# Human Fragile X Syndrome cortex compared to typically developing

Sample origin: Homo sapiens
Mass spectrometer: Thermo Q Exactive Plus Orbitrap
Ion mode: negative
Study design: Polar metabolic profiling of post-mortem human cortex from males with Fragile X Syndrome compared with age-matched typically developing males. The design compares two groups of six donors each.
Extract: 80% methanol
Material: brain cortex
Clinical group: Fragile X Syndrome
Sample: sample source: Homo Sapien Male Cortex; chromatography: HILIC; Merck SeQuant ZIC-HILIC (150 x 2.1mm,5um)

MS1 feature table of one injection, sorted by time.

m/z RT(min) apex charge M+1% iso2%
114.055 6.51 3.6e5 - - -
117.074 6.51 2.1e5 - - -
265.044 6.51 1.8e5 1 13 -
124.996 6.51 1.4e5 - - -
150.055 6.51 9.7e4 - - -
509.114 6.51 6.4e4 - - -
348.070 6.51 6.0e4 - - -
110.023 6.51 4.4e4 - - -
132.011 6.51 4.4e4 - - -
343.067 6.51 3.9e4 - - -
391.572 6.51 3.5e4 2 30 -
570.158 6.52 4.2e4 1 27 -
171.040 6.54 2.2e5 - - -
151.018 6.54 1.6e5 - - -
189.087 6.54 1.1e5 - - -
784.151 6.54 5.1e4 - - -
244.059 6.54 4.9e4 - - -
417.078 6.54 1.7e5 - - -
107.035 6.56 2.2e5 - - -
83.024 6.56 1.0e5 - - -
78.958 6.56 8.5e4 - - -
92.024 6.56 6.1e4 - - -
148.051 6.56 5.7e4 - - -
293.115 6.56 4.2e4 1 13 -
123.055 6.56 4.1e4 - - -
151.013 6.56 3.8e4 - - -
384.061 6.57 4.9e4 - - -
247.051 6.59 7.5e4 - - -
151.006 6.59 6.7e4 - - -
233.078 6.59 6.0e4 - - -
89.014 6.59 5.8e4 - - -
228.993 6.59 5.5e4 - - -
141.091 6.59 5.2e4 - - -
175.024 6.59 4.8e4 - - -
151.043 6.59 4.8e4 - - -
478.122 6.59 6.0e4 - - -
173.056 6.61 2.8e5 - - -
151.017 6.61 8.3e4 - - -
254.015 6.61 7.5e4 - - -
143.045 6.61 6.7e4 - - -
